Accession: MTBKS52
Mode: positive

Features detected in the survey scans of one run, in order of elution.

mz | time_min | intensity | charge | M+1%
141.019 | 1.50 | 6.7e1 | - | -
222.061 | 1.50 | 4.6e1 | - | -
452.984 | 1.50 | 3.5e1 | - | -
123.009 | 1.50 | 2.9e1 | - | -
450.983 | 1.51 | 8.4e1 | - | -
125.024 | 1.51 | 7.4e1 | - | -
405.984 | 1.51 | 6.6e1 | - | -
187.026 | 1.51 | 2.6e1 | - | -
148.064 | 1.51 | 3.7e1 | - | -
111.011 | 1.52 | 7.9e1 | - | -
230.991 | 1.52 | 7.1e1 | - | -
439.999 | 1.52 | 4.2e1 | - | -
147.030 | 1.52 | 3.8e1 | - | -
111.008 | 1.53 | 7.6e1 | 1 | 7
440.981 | 1.53 | 6.6e1 | - | -
157.013 | 1.53 | 6.4e1 | - | -
248.030 | 1.53 | 2.4e1 | - | -
436.992 | 1.53 | 1.9e1 | - | -
189.119 | 1.54 | 3.0e1 | - | -
261.057 | 1.55 | 4.4e1 | - | -
406.148 | 1.55 | 4.1e1 | - | -
673.185 | 1.56 | 6.8e1 | - | -
130.050 | 1.56 | 4.3e1 | - | -
544.136 | 1.56 | 3.2e1 | - | -
229.155 | 1.56 | 5.5e1 | - | -
337.587 | 1.56 | 4.3e1 | - | -
169.018 | 1.57 | 2.4e1 | - | -
113.965 | 1.58 | 2.8e1 | - | -
128.954 | 1.59 | 2.6e1 | - | -
157.017 | 1.61 | 2.0e1 | - | -
348.075 | 1.62 | 3.6e1 | - | -
166.062 | 1.62 | 2.8e1 | - | -
381.080 | 1.63 | 4.6e1 | - | -
256.129 | 1.63 | 2.6e1 | - | -
277.028 | 1.64 | 2.6e1 | - | -
128.950 | 1.66 | 1.9e1 | - | -
524.201 | 1.67 | 1.9e1 | - | -
141.964 | 1.67 | 3.8e1 | - | -
104.109 | 1.67 | 2.7e1 | - | -
365.102 | 1.67 | 2.1e1 | - | -
124.050 | 1.69 | 2.0e1 | - | -
322.086 | 1.69 | 1.9e1 | - | -
292.131 | 1.70 | 1.9e1 | - | -
170.080 | 1.72 | 2.2e1 | - | -
158.966 | 1.75 | 3.0e1 | - | -
141.960 | 1.76 | 4.2e1 | - | -
348.072 | 1.78 | 3.1e1 | - | -
121.066 | 1.81 | 2.8e1 | - | -
385.083 | 1.82 | 3.9e1 | - | -
290.567 | 1.82 | 2.2e1 | - | -
130.050 | 1.83 | 8.2e1 | - | -
323.083 | 1.83 | 6.8e1 | - | -
645.168 | 1.83 | 5.4e1 | - | -
538.123 | 1.83 | 5.0e1 | - | -
697.086 | 1.83 | 2.8e1 | - | -
673.173 | 1.83 | 1.9e1 | - | -
644.163 | 1.83 | 6.2e1 | - | -
113.034 | 1.86 | 8.4e1 | - | -
416.008 | 1.86 | 2.7e1 | - | -
229.156 | 1.87 | 8.0e1 | - | -
213.979 | 1.87 | 2.8e1 | - | -
348.070 | 1.87 | 2.4e1 | - | -
283.127 | 1.87 | 2.0e1 | - | -
289.970 | 1.89 | 5.7e1 | - | -
189.957 | 1.89 | 3.3e1 | - | -
308.085 | 1.89 | 8.0e1 | - | -
355.075 | 1.89 | 6.6e1 | - | -
119.048 | 1.89 | 6.5e1 | - | -
152.057 | 1.89 | 6.0e1 | - | -
407.999 | 1.89 | 5.6e1 | - | -
666.078 | 1.89 | 4.6e1 | - | -
259.044 | 1.89 | 3.4e1 | - | -
275.015 | 1.89 | 1.9e1 | - | -
269.161 | 1.90 | 7.2e1 | - | -
219.132 | 1.90 | 3.5e1 | - | -
328.150 | 1.91 | 1.9e1 | - | -
241.154 | 1.92 | 6.2e1 | 1 | 19
247.133 | 1.92 | 4.7e1 | - | -
233.147 | 1.92 | 2.7e1 | - | -
450.199 | 1.92 | 1.9e1 | - | -
169.014 | 1.93 | 3.6e1 | - | -
189.126 | 1.93 | 2.6e1 | - | -
133.105 | 1.96 | 6.4e1 | - | -
260.162 | 1.97 | 5.4e1 | - | -
247.128 | 1.98 | 2.4e1 | - | -
229.154 | 2.00 | 4.6e1 | - | -
121.067 | 2.00 | 3.1e1 | - | -
219.137 | 2.01 | 3.6e1 | - | -
233.152 | 2.03 | 4.1e1 | - | -
780.313 | 2.04 | 6.6e1 | 1 | 26
258.146 | 2.04 | 3.2e1 | - | -
288.206 | 2.04 | 3.1e1 | - | -
385.256 | 2.05 | 3.2e1 | - | -
116.072 | 2.05 | 3.0e1 | - | -
186.076 | 2.07 | 2.2e1 | - | -
136.072 | 2.10 | 2.6e1 | - | -
348.074 | 2.10 | 2.5e1 | 1 | 24
239.100 | 2.10 | 2.1e1 | - | -
241.159 | 2.11 | 3.2e1 | - | -
184.064 | 2.13 | 3.3e1 | - | -
158.964 | 2.16 | 5.9e1 | - | -
464.079 | 2.18 | 2.0e1 | - | -
568.139 | 2.21 | 8.1e1 | 1 | 32
481.106 | 2.21 | 5.6e1 | - | -
203.081 | 2.21 | 2.3e1 | - | -
221.090 | 2.21 | 2.2e1 | - | -
141.961 | 2.22 | 4.6e1 | - | -
128.955 | 2.23 | 3.9e1 | - | -
150.059 | 2.24 | 2.3e1 | - | -
306.035 | 2.27 | 1.9e1 | - | -
203.139 | 2.27 | 8.0e1 | - | -
296.124 | 2.27 | 2.8e1 | - | -
160.076 | 2.28 | 5.4e1 | - | -
358.209 | 2.28 | 2.6e1 | - | -
181.067 | 2.30 | 3.8e1 | - | -
540.129 | 2.30 | 2.9e1 | - | -
166.084 | 2.30 | 2.4e1 | - | -
253.121 | 2.30 | 2.4e1 | - | -
388.220 | 2.33 | 4.1e1 | - | -
189.124 | 2.33 | 7.2e1 | - | -
346.197 | 2.33 | 2.2e1 | - | -
286.143 | 2.34 | 7.3e1 | - | -
325.092 | 2.36 | 2.2e1 | - | -
374.108 | 2.37 | 6.1e1 | - | -
162.023 | 2.37 | 2.5e1 | - | -
141.961 | 2.38 | 4.1e1 | - | -
271.075 | 2.38 | 3.6e1 | - | -
314.180 | 2.38 | 2.9e1 | - | -
179.050 | 2.38 | 4.5e1 | - | -
217.155 | 2.39 | 8.1e1 | 1 | 8
113.965 | 2.39 | 4.5e1 | - | -
130.968 | 2.39 | 4.4e1 | - | -
459.208 | 2.39 | 3.7e1 | - | -
328.200 | 2.43 | 4.6e1 | - | -
321.099 | 2.43 | 3.8e1 | - | -
186.959 | 2.43 | 2.0e1 | - | -
215.139 | 2.44 | 2.5e1 | - | -
121.083 | 2.44 | 2.0e1 | - | -
169.048 | 2.45 | 4.5e1 | - | -
187.063 | 2.45 | 3.5e1 | - | -
286.175 | 2.50 | 4.2e1 | - | -
116.071 | 2.51 | 2.1e1 | - | -
180.089 | 2.52 | 2.3e1 | - | -
149.061 | 2.55 | 8.4e1 | 1 | 14
103.055 | 2.55 | 7.7e1 | - | -
549.160 | 2.55 | 5.8e1 | - | -
339.100 | 2.56 | 2.5e1 | - | -
120.778 | 2.56 | 2.0e1 | - | -
746.377 | 2.57 | 2.5e1 | - | -
379.157 | 2.59 | 4.4e1 | - | -
398.140 | 2.59 | 2.7e1 | - | -
186.955 | 2.59 | 2.6e1 | - | -
745.367 | 2.60 | 6.0e1 | - | -
348.180 | 2.60 | 3.2e1 | - | -
311.125 | 2.60 | 6.7e1 | - | -
434.159 | 2.60 | 6.7e1 | - | -
338.101 | 2.60 | 4.4e1 | - | -
368.099 | 2.61 | 6.9e1 | - | -
206.045 | 2.62 | 2.4e1 | - | -
370.002 | 2.65 | 6.6e1 | - | -
308.093 | 2.65 | 5.2e1 | - | -
155.037 | 2.65 | 4.2e1 | - | -
169.049 | 2.65 | 2.3e1 | - | -
203.140 | 2.66 | 6.1e1 | - | -
249.127 | 2.66 | 5.5e1 | - | -
261.046 | 2.66 | 4.8e1 | - | -
382.174 | 2.66 | 4.6e1 | - | -
165.054 | 2.67 | 3.0e1 | - | -
123.045 | 2.68 | 2.7e1 | - | -
304.189 | 2.71 | 1.9e1 | - | -
308.094 | 2.72 | 8.5e1 | - | -
173.130 | 2.73 | 4.2e1 | - | -
290.168 | 2.74 | 3.0e1 | - | -
201.122 | 2.74 | 3.0e1 | - | -
281.148 | 2.75 | 5.7e1 | - | -
279.136 | 2.75 | 5.6e1 | - | -
201.127 | 2.75 | 2.2e1 | - | -
360.212 | 2.76 | 2.7e1 | - | -
405.150 | 2.76 | 2.3e1 | - | -
251.066 | 2.76 | 2.3e1 | - | -
516.233 | 2.79 | 4.7e1 | - | -
159.032 | 2.79 | 2.3e1 | - | -
143.115 | 2.79 | 2.1e1 | - | -
422.170 | 2.79 | 2.1e1 | - | -
157.137 | 2.79 | 1.9e1 | - | -
223.111 | 2.81 | 2.5e1 | - | -
158.963 | 2.83 | 7.5e1 | - | -
346.201 | 2.84 | 3.0e1 | - | -
132.103 | 2.86 | 4.1e1 | - | -
159.029 | 2.86 | 2.8e1 | - | -
189.126 | 2.87 | 4.2e1 | - | -
816.410 | 2.88 | 2.2e1 | - | -
141.960 | 2.90 | 3.5e1 | - | -
363.160 | 2.91 | 7.7e1 | - | -
360.215 | 2.91 | 4.8e1 | - | -
213.159 | 2.91 | 2.0e1 | - | -
229.154 | 2.93 | 3.3e1 | - | -
243.140 | 2.93 | 7.6e1 | - | -
350.072 | 2.93 | 4.4e1 | - | -
135.101 | 2.93 | 3.5e1 | - | -
470.145 | 2.93 | 1.9e1 | - | -
235.061 | 2.98 | 2.1e1 | - | -
128.952 | 2.98 | 3.9e1 | - | -
757.181 | 3.04 | 1.9e1 | - | -
302.205 | 3.05 | 3.7e1 | - | -
186.960 | 3.05 | 2.1e1 | - | -
130.968 | 3.08 | 4.4e1 | - | -
253.123 | 3.09 | 7.2e1 | - | -
450.152 | 3.09 | 2.8e1 | - | -
113.965 | 3.09 | 5.1e1 | - | -
116.070 | 3.11 | 2.0e1 | - | -
265.153 | 3.13 | 4.9e1 | - | -
332.191 | 3.14 | 3.1e1 | - | -
441.100 | 3.17 | 3.2e1 | - | -
146.060 | 3.20 | 6.5e1 | - | -
223.108 | 3.20 | 3.8e1 | - | -
237.086 | 3.20 | 3.0e1 | - | -
261.144 | 3.20 | 2.6e1 | - | -
531.276 | 3.20 | 2.6e1 | - | -
209.093 | 3.20 | 2.7e1 | - | -
420.147 | 3.22 | 3.9e1 | - | -
411.090 | 3.23 | 7.4e1 | - | -
267.135 | 3.24 | 5.9e1 | - | -
787.189 | 3.25 | 4.9e1 | 1 | 58
599.166 | 3.25 | 3.7e1 | - | -
186.959 | 3.25 | 2.0e1 | - | -
141.959 | 3.26 | 2.7e1 | - | -
563.238 | 3.26 | 2.6e1 | - | -
128.954 | 3.27 | 4.4e1 | - | -
265.142 | 3.28 | 2.3e1 | - | -
441.102 | 3.32 | 6.3e1 | - | -
383.099 | 3.32 | 4.1e1 | - | -
419.118 | 3.32 | 3.4e1 | - | -
513.056 | 3.33 | 2.1e1 | - | -
128.951 | 3.34 | 3.4e1 | - | -
265.154 | 3.36 | 5.2e1 | - | -
730.171 | 3.37 | 4.5e1 | - | -
263.147 | 3.37 | 3.8e1 | - | -
190.052 | 3.37 | 2.9e1 | - | -
743.205 | 3.39 | 2.6e1 | - | -
599.164 | 3.41 | 7.0e1 | - | -
552.255 | 3.41 | 3.4e1 | - | -
449.166 | 3.43 | 7.3e1 | - | -
111.021 | 3.44 | 2.7e1 | - | -
141.961 | 3.45 | 3.5e1 | - | -
147.047 | 3.46 | 3.5e1 | - | -
316.219 | 3.48 | 3.5e1 | - | -
279.138 | 3.48 | 4.1e1 | - | -
374.227 | 3.50 | 3.9e1 | - | -
583.168 | 3.50 | 3.7e1 | - | -
141.959 | 3.52 | 2.7e1 | - | -
671.272 | 3.55 | 6.0e1 | - | -
541.145 | 3.55 | 2.0e1 | - | -
702.206 | 3.56 | 8.7e1 | - | -
743.205 | 3.56 | 8.5e1 | - | -
334.041 | 3.56 | 7.7e1 | - | -
117.091 | 3.56 | 7.5e1 | - | -
595.303 | 3.56 | 3.6e1 | - | -
262.114 | 3.57 | 2.8e1 | - | -
370.213 | 3.57 | 2.5e1 | - | -
147.045 | 3.59 | 2.3e1 | - | -
1183.274 | 3.60 | 8.2e1 | 1 | 56
600.127 | 3.60 | 2.7e1 | - | -
597.157 | 3.61 | 5.0e1 | - | -
1795.363 | 3.61 | 4.6e1 | 1 | 73
141.960 | 3.61 | 3.7e1 | - | -
681.077 | 3.61 | 3.3e1 | - | -
629.137 | 3.61 | 2.2e1 | - | -
634.060 | 3.62 | 7.0e1 | - | -
607.601 | 3.62 | 6.1e1 | - | -
461.108 | 3.62 | 3.1e1 | - | -
724.066 | 3.62 | 2.3e1 | - | -
636.087 | 3.62 | 2.1e1 | - | -
693.079 | 3.63 | 4.6e1 | - | -
436.178 | 3.64 | 6.7e1 | - | -
481.114 | 3.64 | 2.2e1 | - | -
436.172 | 3.64 | 6.5e1 | - | -
501.127 | 3.64 | 2.6e1 | - | -
391.101 | 3.65 | 2.3e1 | - | -
295.167 | 3.66 | 7.0e1 | - | -
565.148 | 3.66 | 2.2e1 | - | -
186.959 | 3.67 | 2.5e1 | - | -
489.103 | 3.67 | 2.4e1 | - | -
293.119 | 3.68 | 4.9e1 | - | -
209.153 | 3.68 | 3.2e1 | - | -
452.167 | 3.69 | 4.4e1 | - | -
147.045 | 3.70 | 5.1e1 | - | -
302.208 | 3.70 | 1.9e1 | - | -
113.965 | 3.70 | 4.5e1 | - | -
263.142 | 3.70 | 3.6e1 | - | -
773.220 | 3.71 | 7.7e1 | - | -
621.224 | 3.71 | 4.2e1 | - | -
255.122 | 3.71 | 2.4e1 | - | -
243.051 | 3.72 | 5.8e1 | - | -
437.205 | 3.73 | 5.3e1 | - | -
744.214 | 3.74 | 3.2e1 | - | -
111.020 | 3.74 | 3.1e1 | - | -
128.953 | 3.75 | 3.8e1 | - | -
409.175 | 3.77 | 4.0e1 | - | -
667.844 | 3.77 | 3.8e1 | 1 | 34
743.210 | 3.79 | 8.1e1 | - | -
406.162 | 3.80 | 8.1e1 | 1 | 24
597.146 | 3.80 | 6.2e1 | - | -
724.060 | 3.80 | 2.5e1 | - | -
607.603 | 3.81 | 5.1e1 | - | -
681.072 | 3.81 | 4.9e1 | - | -
680.071 | 3.81 | 5.7e1 | - | -
445.160 | 3.81 | 5.6e1 | - | -
1216.228 | 3.81 | 5.0e1 | - | -
565.145 | 3.81 | 3.0e1 | 1 | 20
338.545 | 3.81 | 2.9e1 | - | -
1794.378 | 3.81 | 2.9e1 | 1 | 131
605.145 | 3.81 | 2.7e1 | - | -
1218.226 | 3.81 | 2.3e1 | - | -
675.084 | 3.81 | 2.3e1 | - | -
187.109 | 3.81 | 2.0e1 | - | -
635.079 | 3.82 | 5.3e1 | - | -
473.252 | 3.84 | 3.7e1 | - | -
406.167 | 3.85 | 8.5e1 | - | -
338.550 | 3.85 | 2.0e1 | - | -
604.138 | 3.86 | 7.6e1 | - | -
635.070 | 3.86 | 6.2e1 | 1 | 42
1185.261 | 3.86 | 2.8e1 | - | -
634.060 | 3.86 | 8.7e1 | - | -
608.107 | 3.86 | 6.9e1 | 2 | 69
604.131 | 3.86 | 6.0e1 | - | -
1744.463 | 3.86 | 4.3e1 | - | -
461.111 | 3.86 | 3.7e1 | - | -
614.140 | 3.87 | 5.5e1 | - | -
302.210 | 3.87 | 2.8e1 | - | -
1198.230 | 3.88 | 4.8e1 | - | -
599.613 | 3.88 | 2.9e1 | - | -
618.072 | 3.89 | 4.4e1 | - | -
445.108 | 3.90 | 2.1e1 | - | -
458.226 | 3.92 | 5.3e1 | - | -
897.162 | 3.92 | 2.4e1 | - | -
385.132 | 3.92 | 5.3e1 | - | -
524.161 | 3.92 | 4.2e1 | - | -
1245.280 | 3.92 | 3.9e1 | - | -
1134.315 | 3.92 | 2.4e1 | - | -
448.104 | 3.92 | 2.3e1 | - | -
627.152 | 3.93 | 5.7e1 | - | -
1854.480 | 3.93 | 3.1e1 | - | -
333.041 | 3.93 | 2.3e1 | - | -
1277.241 | 3.94 | 3.9e1 | - | -
663.074 | 3.94 | 2.2e1 | - | -
627.161 | 3.95 | 5.4e1 | - | -
649.117 | 3.95 | 4.6e1 | - | -
787.215 | 3.96 | 7.1e1 | - | -
640.274 | 3.97 | 7.4e1 | 2 | 53
728.225 | 3.97 | 3.2e1 | - | -
291.175 | 3.99 | 7.4e1 | - | -
175.152 | 3.99 | 5.3e1 | - | -
128.954 | 4.02 | 3.7e1 | - | -
207.138 | 4.02 | 3.4e1 | - | -
406.186 | 4.02 | 2.4e1 | - | -
141.959 | 4.03 | 2.4e1 | - | -
263.137 | 4.03 | 2.3e1 | - | -
416.231 | 4.03 | 4.5e1 | - | -
403.254 | 4.03 | 2.5e1 | - | -
432.274 | 4.05 | 2.6e1 | - | -
1183.229 | 4.06 | 3.7e1 | - | -
619.075 | 4.06 | 3.2e1 | - | -
957.140 | 4.07 | 7.8e1 | - | -
596.163 | 4.07 | 3.4e1 | - | -
433.115 | 4.07 | 3.4e1 | - | -
1294.199 | 4.08 | 5.6e1 | - | -
434.015 | 4.08 | 8.7e1 | - | -
1408.181 | 4.08 | 7.1e1 | - | -
678.142 | 4.08 | 6.1e1 | - | -
361.057 | 4.09 | 6.7e1 | - | -
1071.114 | 4.09 | 4.8e1 | - | -
701.099 | 4.09 | 3.9e1 | - | -
438.993 | 4.09 | 2.2e1 | - | -
293.067 | 4.10 | 5.6e1 | - | -
640.273 | 4.11 | 2.0e1 | - | -
840.090 | 4.12 | 3.9e1 | - | -
481.096 | 4.13 | 4.1e1 | - | -
503.030 | 4.13 | 2.3e1 | - | -
471.085 | 4.13 | 6.8e1 | - | -
447.099 | 4.13 | 4.2e1 | - | -
1035.239 | 4.13 | 3.4e1 | - | -
375.130 | 4.14 | 6.4e1 | - | -
335.133 | 4.14 | 2.6e1 | - | -
375.122 | 4.15 | 3.0e1 | - | -
592.248 | 4.15 | 2.0e1 | - | -
618.068 | 4.16 | 8.5e1 | - | -
619.071 | 4.16 | 7.5e1 | 1 | 27
603.109 | 4.16 | 3.9e1 | - | -
610.264 | 4.17 | 6.8e1 | - | -
592.111 | 4.17 | 5.8e1 | 2 | 46
1747.371 | 4.17 | 5.3e1 | - | -
445.118 | 4.17 | 4.9e1 | - | -
664.072 | 4.17 | 4.3e1 | - | -
569.299 | 4.17 | 2.9e1 | - | -
591.602 | 4.17 | 2.8e1 | - | -
569.757 | 4.17 | 2.5e1 | - | -
303.141 | 4.18 | 4.1e1 | - | -
665.074 | 4.18 | 3.3e1 | - | -
310.038 | 4.18 | 2.4e1 | - | -
